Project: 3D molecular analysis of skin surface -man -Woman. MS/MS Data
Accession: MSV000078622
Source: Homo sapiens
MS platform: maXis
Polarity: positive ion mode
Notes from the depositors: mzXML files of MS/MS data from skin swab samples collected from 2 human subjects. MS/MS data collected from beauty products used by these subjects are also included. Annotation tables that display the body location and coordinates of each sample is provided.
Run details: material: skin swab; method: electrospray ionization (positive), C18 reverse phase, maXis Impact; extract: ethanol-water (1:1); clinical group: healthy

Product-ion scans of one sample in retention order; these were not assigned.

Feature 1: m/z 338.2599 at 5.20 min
#mz  norm. int.
100.071  86
103.943  64
119.086  64
145.105  100
151.109  79
155.106  72
193.851  55
196.124  52
206.090  90
209.046  62
219.031  66
225.144  72
240.030  79
246.153  62
267.969  76
291.835  76
292.162  72
303.947  74
311.819  57
336.147  59
336.194  71
336.249  60

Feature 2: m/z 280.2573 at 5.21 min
#mz  norm. int.
120.083  55
158.170  69
181.083  53
187.053  100
187.148  75
193.092  75
237.150  82
250.245  60
251.162  78
260.235  53
262.143  89
263.165  56
263.246  73
278.181  27
278.241  87

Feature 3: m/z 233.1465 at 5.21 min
#mz  norm. int.
105.035  100
192.954  33
204.129  65
204.149  33
208.089  96
219.921  40
231.141  51

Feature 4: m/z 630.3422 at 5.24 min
#mz  norm. int.
171.138  94
177.056  52
216.915  49
249.147  50
251.092  50
254.240  51
315.147  49
333.205  53
337.111  100
338.274  60
436.234  68
547.314  50
560.316  51
571.704  53
613.334  51
621.251  57
627.244  51
627.317  68
627.843  82
627.878  63
628.140  49
628.391  83

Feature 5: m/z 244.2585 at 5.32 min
#mz  norm. int.
104.984  96
135.052  100
143.844  41
148.132  91
201.993  67
204.180  76
214.086  93
220.890  67

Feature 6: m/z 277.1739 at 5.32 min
#mz  norm. int.
123.118  23
135.080  29
135.113  23
163.112  27
175.112  14
175.175  22
184.103  21
191.128  23
193.970  18
199.846  5
203.179  17
211.210  27
211.983  16
221.088  12
221.177  28
229.992  14
233.188  22
235.131  27
259.167  22
273.773  7
275.161  15
277.175  100

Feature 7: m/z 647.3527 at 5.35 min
#mz  norm. int.
131.056  88
131.085  90
218.921  81
228.122  85
260.036  94
284.128  88
304.284  83
323.188  79
332.167  77
337.107  100
344.160  83
364.179  79
369.246  98
387.237  81
391.252  79
425.193  87
452.263  90
457.233  92
459.393  90
603.999  87
610.345  92
645.311  100

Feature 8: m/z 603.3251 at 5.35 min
#mz  norm. int.
167.101  31
195.036  33
214.130  34
259.093  31
277.176  34
293.173  29
304.284  32
306.214  32
331.181  30
334.121  35
365.135  33
384.260  32
419.226  37
501.125  30
561.654  29
572.951  42
579.267  47
587.342  29
600.283  40
601.284  49
601.387  41
603.330  100

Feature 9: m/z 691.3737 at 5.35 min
#mz  norm. int.
209.130  100
220.139  83
233.072  81
277.219  85
278.217  89
280.113  79
291.084  81
365.141  92
371.186  91
385.134  94
394.261  96
444.915  91
466.291  83
620.630  83
631.277  85
635.620  89
637.352  98
671.365  96
680.799  83
688.402  83
689.323  81
689.377  89

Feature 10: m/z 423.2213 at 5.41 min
#mz  norm. int.
107.975  44
109.098  34
172.133  29
177.115  30
181.125  34
195.103  32
210.023  33
262.168  31
279.234  26
288.147  30
309.192  36
333.183  33
337.111  53
381.689  29
383.180  30
391.263  29
393.203  63
404.219  31
407.282  32
420.217  28
421.216  50
421.256  100

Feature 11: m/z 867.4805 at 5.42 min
#mz  norm. int.
116.909  18
189.070  19
200.054  18
209.086  16
241.012  18
295.136  15
311.130  16
331.148  15
381.238  25
383.020  18
422.316  18
473.219  22
556.102  17
586.093  18
649.266  25
681.266  18
762.809  18
813.698  16
814.584  20
820.121  18
853.420  20
867.490  100

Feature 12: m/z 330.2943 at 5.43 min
#mz  norm. int.
99.098  10
134.087  13
155.096  10
165.060  15
211.203  15
212.206  21
215.162  16
219.110  12
223.096  13
228.237  15
231.095  13
238.116  13
259.212  14
265.275  11
275.164  20
277.255  20
291.227  10
294.276  100
295.289  12
296.256  11
312.285  36
330.295  18

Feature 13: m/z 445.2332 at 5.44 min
#mz  norm. int.
112.856  12
121.062  12
197.107  11
210.802  16
246.146  12
265.258  12
284.796  12
291.156  11
329.166  10
333.212  14
337.206  11
356.272  14
381.219  13
388.677  13
403.847  11
411.168  13
415.250  11
429.245  12
434.257  15
438.173  12
442.730  11
445.239  100

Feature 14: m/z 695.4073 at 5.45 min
#mz  norm. int.
109.065  41
171.137  40
209.078  46
209.156  45
221.133  45
224.120  41
283.149  39
391.232  55
403.192  38
435.241  39
454.886  43
466.970  38
497.776  59
511.808  49
516.321  46
533.268  47
574.658  56
611.373  49
675.895  38
681.853  40
693.388  48
695.413  100

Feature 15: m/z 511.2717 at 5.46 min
#mz  norm. int.
94.075  27
213.150  23
221.156  25
253.086  23
259.138  28
269.182  25
288.912  25
303.130  23
331.210  34
344.123  28
355.143  39
381.168  34
394.234  25
398.935  23
401.451  32
413.144  24
435.062  22
490.410  29
500.285  32
508.821  37
509.312  52
511.274  100

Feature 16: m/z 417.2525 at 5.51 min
#mz  norm. int.
163.074  41
192.181  40
221.106  54
229.139  36
230.140  34
232.845  35
247.141  39
309.136  52
310.173  51
325.138  49
331.188  30
341.209  52
351.092  28
353.150  58
379.139  48
386.260  60
397.195  90
402.461  29
413.399  46
414.322  55
415.243  100
415.275  42

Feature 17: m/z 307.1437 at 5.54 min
#mz  norm. int.
83.099  38
125.094  52
139.011  29
169.884  52
171.038  35
173.876  24
179.138  41
196.122  38
210.768  59
223.085  14
231.087  37
266.180  56
276.308  13
281.093  48
289.183  26
291.190  17
297.006  25
298.139  39
304.360  44
305.132  40
305.177  100
305.204  43

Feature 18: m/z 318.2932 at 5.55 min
#mz  norm. int.
111.082  79
161.102  62
167.143  87
194.156  100
207.143  68
240.277  94
245.229  23
247.191  55
255.076  58
270.277  60
272.132  76
275.859  60
277.189  89
280.246  81
282.265  72
282.278  57
283.290  62
298.300  57
300.284  36
301.181  87
301.292  74

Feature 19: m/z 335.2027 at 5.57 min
#mz  norm. int.
76.940  21
117.847  15
131.060  23
200.959  31
201.117  30
212.004  21
215.116  38
220.142  30
224.085  31
247.131  24
267.318  27
273.220  24
276.262  23
280.153  17
281.814  24
283.092  29
298.751  26
316.759  15
317.170  21
332.951  22
333.195  100
333.249  30

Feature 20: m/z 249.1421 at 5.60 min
#mz  norm. int.
75.967  53
105.066  42
109.105  71
110.984  75
118.997  40
123.120  55
135.052  100
141.986  40
147.090  49
166.002  48
169.049  52
178.066  43
191.032  45
206.991  53
220.098  52
231.159  66
236.087  63
239.069  54
243.089  46
245.042  42
247.093  49
247.134  52

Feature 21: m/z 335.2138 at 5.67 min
#mz  norm. int.
82.960  61
101.025  82
113.059  64
119.082  55
123.083  59
220.010  56
225.033  53
235.091  61
242.104  76
247.087  76
254.888  53
266.151  62
268.145  70
268.168  53
276.921  53
286.144  68
287.203  55
299.196  55
307.295  56
329.296  52
333.195  100
333.222  58

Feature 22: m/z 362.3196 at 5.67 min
#mz  norm. int.
120.070  54
121.847  61
158.957  46
163.081  60
167.856  54
170.866  56
179.074  62
193.087  44
239.861  48
249.144  44
272.990  56
285.176  55
289.975  56
314.072  55
322.195  66
326.154  49
326.296  62
327.305  62
344.227  54
344.319  100
345.325  87
360.309  51

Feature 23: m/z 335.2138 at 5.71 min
#mz  norm. int.
99.910  20
123.092  23
149.898  26
207.063  9
215.171  16
216.068  19
225.039  27
225.105  26
239.124  14
242.876  6
247.162  24
251.768  23
266.141  13
266.209  19
277.176  20
286.936  18
287.081  21
331.706  26
331.989  20
333.147  15
333.203  26
335.219  100

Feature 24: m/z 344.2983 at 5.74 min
#mz  norm. int.
95.947  14
101.978  12
105.032  11
126.138  12
155.067  11
163.076  20
223.177  11
225.222  15
233.075  12
236.106  12
245.154  12
277.159  12
278.211  13
278.286  28
287.159  12
306.224  11
308.296  100
309.294  29
310.302  16
312.195  15
326.305  22
338.259  12

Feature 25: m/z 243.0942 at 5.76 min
#mz  norm. int.
105.033  100
116.933  71
151.046  41
153.125  50
168.078  51
195.125  53
195.175  75
198.192  65
209.913  65
213.129  47
219.054  56
226.148  44
227.206  51
241.102  60
241.142  54

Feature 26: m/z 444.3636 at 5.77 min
#mz  norm. int.
165.121  100
193.117  58
279.091  81
279.816  40
296.238  63
307.263  73
339.153  88
340.661  79
353.210  56
364.209  63
369.677  98
372.967  48
380.213  79
386.296  40
391.102  31
421.160  60
428.322  54
429.068  58
436.255  81
442.057  50
442.279  52
442.366  77

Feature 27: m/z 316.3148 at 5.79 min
#mz  norm. int.
105.037  53
106.037  71
106.084  74
117.068  60
134.081  71
149.062  99
150.058  71
159.143  83
165.093  56
172.862  64
177.944  44
179.181  57
185.188  51
197.031  60
245.064  54
255.227  100
272.895  53
277.895  62
279.234  68
286.943  56
299.102  62
310.092  71

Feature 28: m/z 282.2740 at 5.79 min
#mz  norm. int.
91.050  100
115.951  53
146.034  73
159.108  60
171.131  73
212.212  93
219.166  65
236.109  93
238.264  56
252.268  76
253.283  24
263.204  80
280.196  89

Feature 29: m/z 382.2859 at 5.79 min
#mz  norm. int.
99.924  76
103.084  51
123.043  100
135.080  58
147.938  69
175.078  51
176.167  70
187.088  68
188.059  56
193.131  79
208.035  51
252.878  66
267.197  68
299.140  92
302.800  52
304.041  69
308.965  82
313.198  62
328.167  70
338.838  51
343.119  75
343.126  62

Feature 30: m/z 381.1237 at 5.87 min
#mz  norm. int.
171.134  5
176.225  4
215.124  6
279.940  4
280.723  4
282.182  6
283.156  4
284.205  4
285.175  5
288.148  5
305.107  4
311.777  5
322.673  5
327.010  4
338.098  3
339.117  4
361.143  4
363.898  4
364.209  4
378.352  6
379.197  5
381.129  100

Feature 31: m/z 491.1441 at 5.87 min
#mz  norm. int.
105.033  20
145.110  21
149.058  35
155.104  23
164.079  24
199.169  25
207.134  20
222.161  25
249.103  22
267.056  20
313.209  23
334.095  100
337.073  22
355.259  20
371.080  21
373.229  22
454.258  24
475.109  23
476.101  22
485.218  20
489.273  25
489.297  25

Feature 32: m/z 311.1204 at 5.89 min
#mz  norm. int.
91.964  35
117.877  85
142.844  61
142.941  100
144.935  36
149.064  71
149.928  25
187.102  52
202.163  52
205.767  55
207.011  36
222.850  40
273.180  37
291.153  69
291.897  48
293.197  59
308.255  29
309.124  43
309.189  39
309.230  25

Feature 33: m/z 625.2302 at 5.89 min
#mz  norm. int.
177.082  18
187.031  20
242.290  20
263.149  26
297.171  21
311.129  19
336.158  19
337.106  100
338.116  32
343.146  17
432.278  21
453.237  17
472.285  19
535.781  19
553.290  17
587.406  22
591.339  20
597.307  19
609.682  21
611.330  18
622.353  17
623.315  28

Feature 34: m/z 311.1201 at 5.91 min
#mz  norm. int.
75.051  73
105.031  64
132.844  53
135.083  16
136.137  63
142.940  77
143.124  36
149.064  48
155.106  56
163.074  32
187.140  33
194.159  41
212.125  86
224.884  77
245.195  47
251.165  37
257.194  53
275.208  40
277.221  68
293.209  100
296.300  41
309.031  22

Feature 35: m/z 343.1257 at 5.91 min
#mz  norm. int.
108.049  59
125.054  52
151.161  68
160.847  49
162.153  45
163.077  100
213.176  42
217.073  56
221.080  59
226.211  41
290.840  60
300.177  42
301.164  41
304.708  56
317.170  61
318.186  44
319.176  85
320.179  53
326.975  64
338.252  55
341.180  45
341.261  59

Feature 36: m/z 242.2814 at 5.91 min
#mz  norm. int.
99.084  24
168.967  3
197.193  33
225.188  54
242.282  100

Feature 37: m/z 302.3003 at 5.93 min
#mz  norm. int.
97.105  17
109.104  16
122.856  12
124.963  11
139.171  13
165.162  10
220.042  14
225.221  14
240.280  14
254.285  22
258.184  14
266.278  56
284.242  21
284.295  100
285.196  19
285.239  16
285.299  33
286.289  17
287.009  13
300.175  22
300.282  14
302.303  81

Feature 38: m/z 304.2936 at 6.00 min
#mz  norm. int.
115.053  73
116.127  100
153.088  50
212.230  77
213.240  75
245.847  54
249.867  31
253.882  71
254.304  83
284.292  73
287.861  23
301.752  21
302.302  92

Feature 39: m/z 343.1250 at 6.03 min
#mz  norm. int.
111.133  75
112.085  59
149.093  79
163.079  55
164.077  54
185.131  100
195.807  75
237.279  55
255.174  75
255.228  80
267.262  93
273.994  57
276.163  87
282.279  70
285.270  61
299.160  62
310.145  68
318.170  100
319.169  71
320.169  86
328.077  75
341.176  71

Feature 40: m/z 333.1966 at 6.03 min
#mz  norm. int.
149.059  100
223.132  51
246.140  39
275.158  62
290.172  35
299.250  28
313.258  49
315.182  50
316.178  38
331.185  44

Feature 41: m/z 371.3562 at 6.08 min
#mz  norm. int.
132.106  48
193.001  36
221.163  22
255.225  25
280.123  40
282.202  35
282.277  100
283.280  33
284.047  25
294.135  47
312.132  36
316.189  31
337.272  27
340.162  38
359.194  41
361.185  51
369.229  30
369.260  31

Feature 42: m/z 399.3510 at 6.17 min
#mz  norm. int.
109.063  15
151.075  11
203.066  11
205.031  16
210.956  14
227.137  11
232.010  13
247.165  14
248.886  13
266.722  12
279.899  11
281.243  28
296.294  100
297.301  48
313.300  14
353.191  10
356.148  14
357.147  18
360.147  13
365.288  12
365.764  14
370.710  12

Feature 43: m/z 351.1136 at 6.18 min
#mz  norm. int.
117.840  25
155.104  11
267.122  23
298.008  11
301.191  27
303.832  7
305.225  27
309.108  13
312.174  8
313.179  19
313.296  18
315.216  20
318.749  15
328.065  4
331.180  14
335.213  16
349.188  22
349.199  19
349.227  18
351.117  100

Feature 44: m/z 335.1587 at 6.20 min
#mz  norm. int.
109.105  57
120.096  100
133.082  91
178.143  20
194.916  84
205.148  59
221.186  39
223.126  57
264.199  84
271.210  68
293.204  80
319.225  79
333.171  66
333.214  70
335.159  62

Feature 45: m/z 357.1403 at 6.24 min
#mz  norm. int.
142.946  9
175.070  7
182.097  7
236.249  8
243.037  8
252.229  7
263.243  8
269.931  10
288.006  7
296.289  8
313.177  10
314.188  17
317.709  7
321.241  9
333.209  9
349.316  8
355.153  22
355.217  7
355.242  8
355.304  7
355.356  7
357.144  100

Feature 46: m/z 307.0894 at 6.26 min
#mz  norm. int.
140.029  96
153.007  85
163.071  85
164.097  72
175.144  83
178.994  100
254.863  62
258.092  85
271.096  94
304.291  70
305.142  72
305.173  79
305.219  55

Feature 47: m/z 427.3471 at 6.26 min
#mz  norm. int.
79.922  14
97.001  16
109.063  13
123.116  13
140.857  13
154.901  11
190.059  10
199.950  13
220.908  11
226.957  11
269.022  11
274.248  10
295.215  10
307.263  24
308.292  86
309.297  27
346.176  12
353.120  12
369.145  10
425.286  12
425.345  14
427.351  100

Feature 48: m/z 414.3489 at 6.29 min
#mz  norm. int.
121.097  31
151.073  36
203.102  41
239.088  32
241.099  33
256.186  32
295.262  35
305.212  32
309.980  32
333.154  32
355.154  32
356.171  39
369.080  44
371.167  41
371.240  37
375.142  40
377.308  40
379.275  39
393.673  51
411.766  51
412.330  100
412.671  36

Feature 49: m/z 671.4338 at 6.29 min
#mz  norm. int.
137.056  23
157.066  19
235.174  19
252.919  20
337.100  21
355.148  22
356.161  20
356.867  21
357.147  100
359.151  37
364.293  22
371.175  20
381.258  20
388.827  20
452.297  21
468.301  21
515.313  25
550.340  23
637.247  19
637.383  23
651.396  22
671.442  43

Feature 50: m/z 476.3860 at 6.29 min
#mz  norm. int.
94.108  30
149.139  22
163.814  22
179.104  19
225.147  22
287.878  21
295.023  23
381.235  31
393.158  21
405.162  41
407.161  21
414.727  25
423.144  26
428.178  87
429.192  30
438.490  27
451.210  24
456.183  21
456.329  27
468.284  21
474.248  31
476.389  100

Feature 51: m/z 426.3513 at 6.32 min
#mz  norm. int.
95.086  26
113.072  34
119.049  25
147.128  32
179.112  24
192.035  34
206.247  29
208.124  23
231.126  27
246.228  23
295.995  23
307.259  35
308.301  46
322.309  37
351.141  23
353.210  24
357.151  100
358.151  32
369.126  25
371.156  24
424.279  29
424.352  28

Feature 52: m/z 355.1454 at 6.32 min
#mz  norm. int.
110.047  66
110.997  48
167.898  36
181.123  41
204.084  57
231.087  40
248.956  57
261.235  36
273.234  33
305.128  62
313.185  58
313.339  36
314.182  93
314.224  35
315.199  100
326.676  55
331.199  49
331.311  52
332.183  41
332.323  51
339.297  38
353.345  35

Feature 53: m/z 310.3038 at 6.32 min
#mz  norm. int.
98.086  84
129.076  66
139.011  12
160.124  66
181.105  100
199.043  68
199.101  88
258.863  82
259.215  88
263.169  66
265.171  44
267.839  82
271.722  48
275.168  88
308.154  78

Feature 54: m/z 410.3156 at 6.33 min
#mz  norm. int.
81.117  63
117.064  55
127.004  53
132.102  100
172.998  53
223.126  49
223.171  58
250.078  55
272.179  80
277.998  50
294.207  53
301.140  67
307.103  49
326.144  63
341.239  49
351.133  58
359.243  59
367.155  95
371.162  79
373.233  58
387.114  58
387.149  58

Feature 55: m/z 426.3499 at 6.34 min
#mz  norm. int.
153.127  54
163.107  51
183.135  43
209.052  47
223.141  50
242.835  49
245.753  59
265.032  51
308.299  58
309.308  62
318.980  49
322.306  100
323.321  66
330.247  43
332.000  49
351.130  53
383.169  45
384.143  64
405.165  45
410.252  62
415.717  57
424.701  75

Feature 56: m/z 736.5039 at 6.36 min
#mz  norm. int.
125.105  7
153.090  9
163.076  9
164.955  8
181.088  7
191.800  8
271.945  8
282.098  7
282.908  7
283.264  53
351.126  8
357.303  7
389.023  8
393.247  14
402.359  100
403.355  10
495.222  8
543.623  8
563.321  8
693.260  16
716.544  8
733.501  7

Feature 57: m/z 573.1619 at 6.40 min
#mz  norm. int.
113.097  61
149.064  66
154.018  68
183.181  62
231.111  57
291.777  59
299.963  74
314.266  61
357.137  77
362.983  61
365.140  58
383.231  68
415.238  58
426.363  66
484.828  68
505.336  58
527.003  74
539.324  59
539.815  74
547.965  65
557.361  68
571.366  100

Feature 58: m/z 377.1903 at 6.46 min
#mz  norm. int.
105.031  5
105.064  5
161.183  4
175.120  7
220.172  4
221.154  3
235.043  2
248.843  8
264.763  3
265.242  3
268.187  4
297.240  100
297.287  7
298.245  15
299.249  5
310.050  5
321.174  3
335.155  6
354.798  2
374.356  4

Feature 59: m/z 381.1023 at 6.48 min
#mz  norm. int.
131.966  82
199.115  61
252.005  58
264.167  30
265.301  52
271.152  43
297.235  63
298.245  58
299.246  39
334.190  100
339.201  51
364.149  42
364.304  31
366.244  42
379.154  70
379.244  63

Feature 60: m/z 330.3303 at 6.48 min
#mz  norm. int.
91.059  29
109.100  33
119.087  31
153.176  20
210.855  23
240.262  23
308.105  10
310.306  23
312.322  100
313.328  31
315.319  5
328.321  41
328.362  19

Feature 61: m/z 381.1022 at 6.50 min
#mz  norm. int.
171.097  73
261.109  30
263.986  68
276.133  52
297.242  79
298.242  95
310.064  39
319.311  66
365.129  100
366.141  57
379.255  71

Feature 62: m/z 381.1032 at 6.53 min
#mz  norm. int.
185.028  67
274.999  69
298.244  100
340.202  80
343.226  47
359.225  82
364.053  59
379.150  80
379.262  80

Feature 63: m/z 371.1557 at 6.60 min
#mz  norm. int.
103.856  76
107.085  54
137.131  61
140.843  51
185.160  54
199.829  53
210.921  47
268.265  67
283.262  100
286.077  76
292.199  54
309.185  51
310.306  49
319.307  63
327.212  70
330.219  55
352.283  51
354.329  51
358.952  49
361.203  59
368.674  58
369.152  50
